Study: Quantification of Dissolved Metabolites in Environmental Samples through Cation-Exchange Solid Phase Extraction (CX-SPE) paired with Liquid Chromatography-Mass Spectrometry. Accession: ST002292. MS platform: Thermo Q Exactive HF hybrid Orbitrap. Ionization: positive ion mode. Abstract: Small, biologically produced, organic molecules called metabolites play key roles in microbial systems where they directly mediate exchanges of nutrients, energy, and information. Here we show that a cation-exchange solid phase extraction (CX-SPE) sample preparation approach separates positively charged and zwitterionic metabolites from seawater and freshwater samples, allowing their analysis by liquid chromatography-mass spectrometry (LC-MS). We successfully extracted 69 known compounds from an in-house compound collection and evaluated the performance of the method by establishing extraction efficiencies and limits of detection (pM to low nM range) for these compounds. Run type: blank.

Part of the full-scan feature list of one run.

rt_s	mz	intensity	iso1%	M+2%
631	86.072	1.7e5	-	-
631	157.097	1.7e5	-	-
631	180.113	1.7e5	-	-
631	382.130	1.6e5	-	-
631	198.124	1.6e5	-	-
631	185.140	1.6e5	-	-
631	160.108	1.6e5	-	-
631	205.109	1.5e5	-	-
631	89.035	1.5e5	-	-
631	69.045	1.5e5	-	-
631	108.056	1.4e5	-	-
631	204.125	1.4e5	-	-
631	123.055	1.3e5	-	-
631	169.097	1.3e5	-	-
631	176.093	1.3e5	-	-
631	134.071	1.3e5	-	-
631	191.129	1.3e5	-	-
631	137.107	1.2e5	-	-
631	155.082	1.2e5	-	-
631	178.098	1.2e5	-	-
635	130.123	2.5e5	-	-
645	60.058	4.7e5	-	-
650	91.030	1.8e5	-	-
665	101.071	2.9e5	-	-
669	87.092	6.0e5	-	-
669	73.077	4.6e5	-	-
682	353.056	1.9e6	11	-
682	375.038	3.0e5	-	-
682	72.081	2.1e5	-	-
683	60.058	4.9e5	-	-
683	62.061	4.1e5	-	-
685	64.016	1.6e5	-	-
687	91.030	1.8e5	-	-
687	405.200	1.6e5	-	-
688	431.033	1.4e5	15	-
696	87.092	2.7e5	-	-
696	278.903	1.3e5	-	-
697	130.123	1.5e5	-	-
698	146.092	1.2e5	-	-
711	87.092	4.2e5	-	-
713	91.030	1.8e5	-	-
730	101.071	2.6e5	-	-
732	60.058	4.4e5	-	-
736	111.092	2.5e5	5	-
743	87.092	6.4e5	5	-
759	377.146	1.4e6	-	-
759	372.190	1.0e6	-	-
759	371.187	1.5e5	-	-
760	399.128	1.9e5	-	-
760	376.143	1.7e5	-	-
763	60.058	5.2e5	-	-
766	189.005	3.1e5	6	-
766	173.031	2.5e5	-	-
766	167.023	2.1e5	-	-
766	216.995	1.3e5	-	-
779	87.092	1.6e5	-	-
780	62.982	3.3e5	-	-
787	101.071	1.8e5	-	-
790	60.058	4.7e5	-	-
807	91.030	1.4e5	-	-
811	60.058	4.9e5	-	-
815	91.030	1.5e5	-	-
821	60.058	5.0e5	-	-
821	62.061	2.9e5	4	-
829	168.946	1.9e5	-	-
833	128.954	2.2e6	1	-
833	87.092	2.5e5	-	-
833	234.918	2.4e5	-	-
833	144.928	2.3e5	-	-
833	101.071	2.0e5	-	-
843	274.910	1.3e5	-	-
851	179.035	1.7e5	-	-
863	60.058	5.1e5	-	-
863	470.941	1.4e5	16	-
863	308.939	1.2e5	-	-
864	319.107	5.6e5	12	5
864	287.991	2.2e5	10	-
864	87.092	2.2e5	-	-
864	246.965	5.1e5	8	5
864	268.947	2.0e5	8	-
877	156.949	1.3e5	-	-
881	204.913	1.7e5	-	-
882	62.061	3.3e5	-	-
884	284.870	1.9e5	-	-
890	382.837	3.2e5	-	-
891	262.888	6.9e5	-	-
892	257.091	1.6e5	-	-
896	215.081	2.6e6	-	-
896	142.939	7.9e5	-	-
896	137.983	2.8e5	-	-
896	133.028	1.9e5	-	-
896	257.933	1.8e5	-	-
896	217.077	1.3e5	-	-
896	220.916	1.2e5	-	-
898	101.071	1.7e5	-	-
899	183.965	1.3e5	-	-
900	60.058	5.8e5	-	-
901	270.148	1.8e6	9	6
904	62.061	2.8e5	4	-
905	104.071	2.3e5	6	-
